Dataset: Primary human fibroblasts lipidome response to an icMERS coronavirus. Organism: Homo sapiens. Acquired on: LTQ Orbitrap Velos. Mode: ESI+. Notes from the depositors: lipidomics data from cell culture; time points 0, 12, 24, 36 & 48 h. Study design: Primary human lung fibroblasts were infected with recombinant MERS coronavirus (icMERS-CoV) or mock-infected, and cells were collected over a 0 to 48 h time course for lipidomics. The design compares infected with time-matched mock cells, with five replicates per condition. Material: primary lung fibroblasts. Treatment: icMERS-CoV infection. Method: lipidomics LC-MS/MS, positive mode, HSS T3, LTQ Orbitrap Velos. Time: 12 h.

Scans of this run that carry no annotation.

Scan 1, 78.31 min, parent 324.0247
**MAJOR [above 33% of base peak]** 264.0726, 265.1814, 305.2682, 306.3244, 307.3817
**MODERATE [8-33%]** 171.2071, 179.1064, 213.0217, 224.2169, 251.1550, 263.0380, 266.1204, 280.8246, 282.1812
**MINOR [below 8%]** 83.0985, 139.0252, 155.1177, 165.0665, 180.1357, 180.9805, 185.0472, 199.0249, 201.1513, 221.1953, 232.1929, 236.0884, 239.1697, 247.1784, 249.1740, 261.2378, 268.1663, 278.1879, 287.2707, 288.2294, 294.1947, 295.1037

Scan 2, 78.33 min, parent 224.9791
**MAJOR [above 33% of base peak]** 224.9792
**MODERATE [8-33%]** 166.9575
**MINOR [below 8%]** 105.0335, 138.0007, 156.0115, 162.0007, 164.9230, 166.9796, 179.0272, 183.1129, 184.9680, 196.9664, 197.0385, 207.1489, 207.9758

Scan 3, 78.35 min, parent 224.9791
**MAJOR [above 33% of base peak]** 179.0359, 207.1690
**MODERATE [8-33%]** 165.2080, 183.1128, 184.0915, 189.1528, 197.1934
**MINOR [below 8%]** 71.0649, 99.0246, 102.1042, 110.0587, 111.1485, 123.1455, 137.1577, 141.0482, 147.1907, 150.0261, 164.1335, 166.1193, 166.8380, 169.0956, 182.0994, 187.1329, 188.1851, 196.1223, 202.1297, 209.1943

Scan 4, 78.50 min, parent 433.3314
**MAJOR [above 33% of base peak]** 127.1025, 141.0802, 275.2319, 289.1968, 293.3103, 321.0170, 322.9715, 415.3627, 416.3000
**MODERATE [8-33%]** 99.0919, 148.9970, 307.2523, 319.2781, 373.2080, 374.2487, 375.2703, 391.3924
**MINOR [below 8%]** 178.0090, 179.1829, 257.1685, 287.7970, 297.2243, 313.2809, 317.3166, 318.3340, 333.8614, 348.2721, 357.0066, 376.1918, 383.4562, 387.3284, 390.3638, 398.2934, 405.7064, 406.4341, 417.7339

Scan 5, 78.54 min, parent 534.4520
**MAJOR [above 33% of base peak]** 475.2304, 476.3672, 516.5981, 517.4655
**MODERATE [8-33%]** 123.0920, 296.3281, 347.2420, 352.2693, 395.2733, 404.4144, 431.2350, 443.2429, 446.4155, 449.2970, 474.3104, 479.6600, 490.3127, 498.3919, 499.5568, 525.1795, 526.2582
**MINOR [below 8%]** 266.1537, 271.2615, 279.1865, 299.0959, 323.1176, 362.2614, 377.2220, 429.2473, 437.5149, 442.0298, 453.2696, 461.4180, 468.6527, 489.1776, 504.8169

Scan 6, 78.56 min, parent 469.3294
**MAJOR [above 33% of base peak]** 329.2499, 409.3413, 430.4675, 439.4501, 451.3310, 452.4412, 460.4788
**MODERATE [8-33%]** 213.1682, 330.3019, 410.1537, 411.3359, 427.5017, 431.9592, 433.4120, 440.3984
**MINOR [below 8%]** 114.9556, 156.9730, 192.9150, 218.2115, 263.1554, 267.1387, 283.2602, 285.7642, 301.2501, 337.2565, 349.9431, 367.9490, 381.2943, 382.2421, 394.8764, 406.7406, 412.1245, 422.6895, 423.3564, 431.2571, 446.0594

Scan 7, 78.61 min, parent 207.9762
**MAJOR [above 33% of base peak]** 207.9762
**MINOR [below 8%]** 105.8853, 109.9918, 112.0252, 148.0751, 148.1130, 162.0916, 166.0866, 166.1580, 190.1231, 190.1584

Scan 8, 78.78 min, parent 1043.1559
**MAJOR [above 33% of base peak]** 919.4699, 941.0155, 958.7261, 981.8949, 982.6605, 983.9462, 984.8430, 1025.0708, 1026.1078
**MODERATE [8-33%]** 398.0768, 452.1370, 562.4432, 635.6148, 675.6977, 699.9232, 734.7043, 745.2921, 785.0585, 817.5731, 823.6372, 829.0828, 838.8582, 859.5242, 861.2476, 886.7542, 900.8458, 921.7359, 931.1531, 937.7440, 939.9815, 949.0608, 954.7960, 970.7352, 996.2842, 998.8940, 1034.5902

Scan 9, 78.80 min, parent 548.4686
**MAJOR [above 33% of base peak]** 475.4897, 489.2873, 530.6217, 531.4622, 540.1349
**MODERATE [8-33%]** 221.2229, 264.3198, 305.1429, 306.0906, 351.3165, 417.4580, 418.7831, 419.5074, 430.4819, 444.3661, 460.5302, 474.7776, 487.6670, 488.5009, 490.2478, 493.3187, 513.3482, 517.8512, 519.7053, 525.7032
**MINOR [below 8%]** 287.1543, 309.2301, 362.2557, 377.2459, 412.2622, 446.6519, 472.3023, 485.2226, 491.1440, 505.5012, 507.4909

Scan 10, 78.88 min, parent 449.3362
**MAJOR [above 33% of base peak]** 141.1699, 142.1281, 290.1953, 291.2583, 389.2492, 391.2811, 431.4660
**MODERATE [8-33%]** 85.1118, 99.0057, 179.1016, 289.1729, 308.2536, 309.3224, 361.3288, 403.2921, 405.2236, 432.3634, 440.3633
**MINOR [below 8%]** 86.0636, 101.1189, 143.0450, 149.1893, 149.9754, 207.1848, 251.2711, 267.1325, 291.9258, 293.1112, 307.1218, 323.2748, 335.6986, 369.4024, 390.3091, 406.9997, 427.0364, 440.9994

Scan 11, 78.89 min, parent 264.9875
**MAJOR [above 33% of base peak]** 222.9770, 223.9782, 264.9869
**MODERATE [8-33%]** 221.9930, 224.9790
**MINOR [below 8%]** 132.1384, 133.1418, 139.9978, 181.0232, 206.9727, 207.0032, 207.9746, 241.9903, 247.9721

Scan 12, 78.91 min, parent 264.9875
**MAJOR [above 33% of base peak]** 132.1004, 133.0778, 247.1416
**MODERATE [8-33%]** 134.0447, 149.1099, 181.0269, 205.2387, 223.0764, 229.2453
**MINOR [below 8%]** 69.0016, 81.0311, 99.1257, 105.0080, 121.1327, 135.1612, 146.1589, 150.1335, 151.1570, 166.0767, 177.1660, 179.1684, 183.1417, 191.0037, 193.1732, 204.1054, 206.1346, 207.0819, 209.2399, 219.2747, 224.1112, 233.1217, 235.1985, 236.2996, 237.2157

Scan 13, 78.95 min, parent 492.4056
**MAJOR [above 33% of base peak]** 447.4933, 474.4731, 475.3517
**MODERATE [8-33%]** 179.1428, 404.1569, 405.4006, 407.2205, 432.4745, 433.3375, 434.3826, 435.5215, 446.0061, 446.8289, 457.2840, 471.3188
**MINOR [below 8%]** 127.0124, 166.0711, 174.2138, 182.1446, 208.1489, 256.2441, 281.0486, 289.3612, 292.3438, 302.3309, 307.2981, 332.2635, 367.3987, 382.3669, 386.4325, 408.8800, 427.4991, 428.8398, 437.3748, 448.5435, 484.0542

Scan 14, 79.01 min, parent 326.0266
**MAJOR [above 33% of base peak]** 266.0446, 266.9966, 308.3495
**MODERATE [8-33%]** 307.3465, 309.1649
**MINOR [below 8%]** 114.0755, 118.0603, 131.9194, 153.0888, 161.1999, 164.0946, 165.0867, 167.1960, 180.9335, 183.1461, 191.1616, 194.1656, 196.2313, 198.1255, 198.7771, 200.2508, 211.2316, 214.8652, 220.0725, 222.1113, 233.2828, 238.1544, 241.1175, 263.2950, 265.1924, 268.2692, 272.1000, 283.0993, 284.2118, 289.3214, 298.1861

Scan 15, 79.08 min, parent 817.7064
**MAJOR [above 33% of base peak]** 184.0000, 799.8282
**MODERATE [8-33%]** 185.0493
**MINOR [below 8%]** 186.0315, 415.9443, 447.5443, 571.6937, 619.5892, 685.5282, 757.8047, 758.8232, 759.5709, 800.8250

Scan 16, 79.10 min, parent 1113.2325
**MAJOR [above 33% of base peak]** 1095.0421, 1096.3809
**MODERATE [8-33%]** 253.3173, 469.4130, 575.8358, 814.6729, 836.9424, 837.9429, 863.8669, 908.9287, 1027.7168, 1028.6714, 1034.9412, 1053.2115, 1054.1216, 1060.3552, 1067.0839, 1067.8860, 1095.7135
**MINOR [below 8%]** 453.1347, 557.6605, 600.7665, 615.6948, 725.8749, 765.7425, 767.9929, 772.9580, 798.5116, 857.8303, 861.0469, 930.5731, 970.0991, 995.1507, 1018.3246, 1025.2660, 1080.1829

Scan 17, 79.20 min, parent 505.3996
**MAJOR [above 33% of base peak]** 487.5293
**MODERATE [8-33%]** 308.1400, 323.1763, 373.3518, 393.2497, 417.2910, 426.1959, 429.3609, 431.2877, 445.3307, 446.3232, 447.3033, 459.5176, 463.5563, 469.3343, 477.3979, 488.5402, 496.7479
**MINOR [below 8%]** 161.0929, 177.0093, 237.1191, 245.1531, 268.9018, 285.2608, 351.2608, 374.1425, 375.7220, 385.7239, 403.2969, 420.1920, 423.4410, 428.3706, 456.3635, 469.9621, 485.7585, 498.2577

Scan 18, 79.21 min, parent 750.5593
**MAJOR [above 33% of base peak]** 184.0735
**MODERATE [8-33%]** 185.0767, 186.0780, 595.6578, 596.6574
**MINOR [below 8%]** 218.1613, 223.9619, 265.9702, 293.1803, 297.6750, 439.2353, 441.1112, 473.9360, 719.1035, 729.9047

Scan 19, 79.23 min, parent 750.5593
**MAJOR [above 33% of base peak]** 184.0661, 595.8389, 596.8298, 626.7480, 732.6038
**MODERATE [8-33%]** 185.0690, 364.2567, 387.4424, 390.3639, 484.4399
**MINOR [below 8%]** 342.9927, 361.3226, 365.3401, 392.3206, 446.0967, 453.4639, 464.4390, 506.3662, 536.9811, 583.8828, 599.4973, 608.3149, 617.2699, 619.9131, 632.6342, 663.4639, 665.8068, 670.9642, 672.6141, 688.7374, 690.7080, 692.4121, 693.0477, 715.9789, 733.7883, 743.1281

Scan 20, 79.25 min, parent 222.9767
**MAJOR [above 33% of base peak]** 177.2104, 181.9900, 205.2366
**MODERATE [8-33%]** 125.0587, 151.9500, 153.1247, 163.1290, 179.1621, 180.1217, 181.1812, 204.2353
**MINOR [below 8%]** 69.0821, 99.0879, 100.0017, 109.0874, 117.1310, 123.0672, 135.0612, 147.1415, 159.1442, 161.1209, 162.0778, 166.0869, 167.2018, 178.0870, 187.0916, 195.1526, 206.2129, 214.1650

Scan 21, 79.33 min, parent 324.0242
**MAJOR [above 33% of base peak]** 264.0032, 264.9873
**MODERATE [8-33%]** 222.9769
**MINOR [below 8%]** 179.0273

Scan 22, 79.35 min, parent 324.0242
**MAJOR [above 33% of base peak]** 263.9565, 265.0548, 266.1106, 305.2785, 306.2415
**MODERATE [8-33%]** 179.1229, 180.1747, 210.1402, 282.2454, 307.1703
**MINOR [below 8%]** 97.0592, 140.0470, 141.1881, 162.0226, 170.0741, 176.1557, 177.9999, 191.8422, 193.0843, 211.1819, 216.0812, 221.0133, 223.0885, 228.1698, 232.0809, 240.2229, 248.0414, 249.1702, 261.2945, 267.0463, 268.1476, 278.2206, 279.2112, 280.2262, 289.0896, 290.2422

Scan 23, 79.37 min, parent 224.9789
**MAJOR [above 33% of base peak]** 179.0196, 207.1729
**MODERATE [8-33%]** 165.1474, 182.9770, 183.9928
**MINOR [below 8%]** 69.1028, 85.0177, 107.1334, 113.0771, 115.0629, 121.1158, 123.0288, 124.0012, 138.1133, 139.0490, 141.1706, 142.1217, 142.9457, 151.1172, 152.9968, 155.0727, 163.0491, 167.0881, 169.0699, 177.1689, 182.1061, 187.0451, 191.1268, 197.0502

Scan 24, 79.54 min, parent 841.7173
**MAJOR [above 33% of base peak]** 183.9821, 823.8714
**MODERATE [8-33%]** 782.7955
**MINOR [below 8%]** 425.2595, 461.2990, 481.4595, 517.3470, 525.9919, 547.5927, 559.6111, 573.5858, 585.5936, 653.5969, 659.6723, 681.5443, 717.7651, 727.6492, 753.9081, 756.6506, 757.5737, 762.7335, 764.7319, 767.5236, 779.5062, 781.7918, 783.6685, 794.6432, 795.8816, 798.7000, 799.3769, 805.5255, 806.2056, 814.1060, 824.7453, 825.4769, 833.7026

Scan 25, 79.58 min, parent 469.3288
**MAJOR [above 33% of base peak]** 329.2075, 409.3906, 411.3097, 439.2598, 439.8653, 451.3918, 452.3722, 460.2236, 460.9758
**MODERATE [8-33%]** 171.1097, 330.2617, 337.1920, 408.7714, 410.3088, 433.3177, 449.9162, 450.7245
**MINOR [below 8%]** 111.0056, 157.1122, 183.0279, 184.9810, 241.1181, 283.1945, 325.2197, 338.3810, 343.2808, 351.2041, 373.3954, 384.1652, 385.3347, 395.4755, 407.3495, 412.2097, 427.7208, 453.3524, 455.8842

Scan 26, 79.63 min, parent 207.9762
**MAJOR [above 33% of base peak]** 207.9764
**MINOR [below 8%]** 148.0773, 166.0865, 190.1227, 190.1598

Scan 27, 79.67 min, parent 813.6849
**MAJOR [above 33% of base peak]** 183.9893
**MODERATE [8-33%]** 754.6567, 795.6974
**MINOR [below 8%]** 184.9758, 351.8285, 510.5339, 529.3683, 543.5204, 544.4626, 585.6175, 625.9067, 628.7215, 633.8019, 650.8307, 651.6478, 689.7878, 690.7646, 728.6589, 736.7656, 749.1529, 753.7065, 755.6241, 777.9738, 796.3652, 797.1212

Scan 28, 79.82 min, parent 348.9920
**MAJOR [above 33% of base peak]** 331.2713
**MODERATE [8-33%]** 247.1643, 289.1974, 303.3191, 332.3103
**MINOR [below 8%]** 84.0546, 106.9505, 112.0866, 120.1131, 133.1307, 135.0588, 143.0996, 148.9700, 153.0739, 160.0848, 217.2620, 220.1951, 222.0481, 223.0303, 245.0483, 248.2318, 249.2073, 250.2873, 261.0626, 262.2263, 265.1391, 271.1312, 273.1404, 279.1751, 287.2474, 291.0781, 305.3795, 306.3105, 308.8994, 314.1773, 317.8733

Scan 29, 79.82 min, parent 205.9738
**MAJOR [above 33% of base peak]** 205.9743
**MINOR [below 8%]** 148.1257, 172.0841, 201.9736

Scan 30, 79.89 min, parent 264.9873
**MAJOR [above 33% of base peak]** 222.9772, 223.9784, 264.9872
**MODERATE [8-33%]** 221.9932, 224.9792
**MINOR [below 8%]** 132.1385, 133.1418, 139.9979, 181.0243, 205.9730, 207.0032, 207.9736, 241.9869, 247.9728

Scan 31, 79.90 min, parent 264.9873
**MAJOR [above 33% of base peak]** 132.0704, 133.1380, 247.2144
**MODERATE [8-33%]** 134.1519, 139.1413, 149.1115, 165.0730, 181.1692, 207.0753, 222.1396, 248.2177
**MINOR [below 8%]** 109.0355, 111.0785, 118.1366, 135.1004, 140.0040, 145.0398, 146.1927, 151.1430, 163.9242, 166.2114, 168.0711, 177.1604, 179.0262, 180.1905, 191.1979, 193.1652, 204.1819, 208.1842, 209.1688, 219.2761, 223.2083, 237.2307, 246.1920, 250.1271

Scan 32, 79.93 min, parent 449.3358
**MAJOR [above 33% of base peak]** 141.0643, 290.1749, 291.2427, 391.2000, 431.3993
**MODERATE [8-33%]** 100.0855, 142.0715, 289.2329, 308.3071, 309.2329, 389.1888, 390.3581, 403.3120, 413.4107, 432.3235, 433.2553
**MINOR [below 8%]** 85.0956, 99.0793, 136.0079, 143.0686, 148.9570, 149.9443, 179.1801, 191.1981, 266.9731, 287.3301, 305.1465, 307.3844, 379.1639, 399.6678, 404.2101, 406.3386, 407.1804, 408.0388, 412.1155, 414.3148

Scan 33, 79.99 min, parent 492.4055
**MAJOR [above 33% of base peak]** 447.4587, 474.4611
**MODERATE [8-33%]** 407.1978, 421.3713, 432.2934, 433.3452, 434.3292, 446.3022, 475.5318
**MINOR [below 8%]** 122.9145, 175.1641, 197.1106, 207.0448, 221.9084, 235.2908, 264.1503, 283.0829, 297.2630, 309.2700, 319.2452, 322.1620, 346.2722, 357.3853, 391.3203, 408.1160, 415.4898, 430.3747, 431.6559, 437.4960, 439.4699, 444.9592, 456.4535, 462.5033, 469.4320, 483.3893, 484.1286

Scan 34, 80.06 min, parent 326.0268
**MAJOR [above 33% of base peak]** 266.0900, 266.9921, 308.2317
**MODERATE [8-33%]** 268.1742, 309.1916
**MINOR [below 8%]** 97.1248, 129.0164, 140.1002, 152.1723, 156.1363, 159.0999, 163.1456, 181.1796, 183.0581, 197.1702, 206.2091, 212.2399, 223.1156, 224.0481, 229.1604, 239.0906, 244.1464, 248.0684, 250.2008, 251.1419, 252.1977, 269.2288, 270.1977, 280.2159, 281.1785, 282.1407, 283.2328, 284.1702, 285.1499, 289.3074, 307.1064

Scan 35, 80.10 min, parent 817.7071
**MAJOR [above 33% of base peak]** 183.9789
**MODERATE [8-33%]** 185.0408, 799.7512
**MINOR [below 8%]** 185.9721, 633.2910, 756.8320, 757.5778, 758.7372, 759.5178, 774.7083, 801.0618

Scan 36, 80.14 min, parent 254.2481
**MAJOR [above 33% of base peak]** 236.1779
**MODERATE [8-33%]** 100.0581, 169.1692, 194.2060, 195.1769, 196.1613, 197.1541, 198.2243, 206.1121, 212.0165, 213.0697, 219.1255, 237.2066
**MINOR [below 8%]** 97.1085, 98.0641, 115.1379, 137.1407, 142.1102, 149.0175, 152.1321, 164.0163, 168.1667, 169.8154, 178.0998, 180.1530, 182.9792, 184.1057, 187.0304, 208.0520, 211.0476, 214.1042, 221.2325, 222.0303, 225.1530

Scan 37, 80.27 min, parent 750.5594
**MAJOR [above 33% of base peak]** 184.0198, 364.4015, 390.3093, 626.8126, 732.6625, 733.8065
**MODERATE [8-33%]** 184.9360, 283.2769, 312.3105, 361.3380, 387.4601, 392.2911, 400.3738, 470.2593, 472.4198, 477.4503, 484.4233, 505.4214, 522.3947, 607.4169, 609.7090, 637.4972, 647.1307, 657.0709, 661.6296, 665.5309, 676.6848, 678.5015, 688.2709, 690.5842, 691.4172, 692.5396, 714.7249, 715.7563
**MINOR [below 8%]** 462.2795, 704.5717

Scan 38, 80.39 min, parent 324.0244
**MAJOR [above 33% of base peak]** 264.0324, 265.1050, 305.2116, 306.2946, 307.1818
**MODERATE [8-33%]** 137.0298, 178.9590, 180.1590, 181.0995, 206.2575, 254.2868, 263.1593, 266.1408, 279.2508, 282.2419
**MINOR [below 8%]** 83.9386, 111.1249, 126.0768, 129.1528, 142.1585, 151.1791, 153.9338, 172.1138, 174.9873, 178.0107, 183.1871, 188.0941, 192.2183, 197.1820, 229.1422, 236.2441, 250.2596, 261.2907, 267.1535, 277.2936, 292.0381

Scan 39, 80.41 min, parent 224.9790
**MAJOR [above 33% of base peak]** 178.9494, 207.1136
**MODERATE [8-33%]** 183.2118, 183.9969, 189.1496
**MINOR [below 8%]** 86.0771, 123.1122, 124.0771, 126.8484, 136.0619, 137.1148, 139.0611, 141.0732, 150.1502, 163.0253, 164.9566, 167.0950, 180.0920, 182.1375, 187.0912, 196.0685, 197.1293, 208.1388, 210.2142, 211.1181

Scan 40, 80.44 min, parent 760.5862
**MAJOR [above 33% of base peak]** 184.0220
**MODERATE [8-33%]** 742.7975, 743.6410
**MINOR [below 8%]** 221.1372, 282.9592, 295.2081, 465.6912, 496.2831, 497.2050, 503.2193, 504.4068, 505.4977, 506.2458, 522.5537, 619.8148, 646.2341, 658.7427, 675.6096, 700.7242, 724.7090
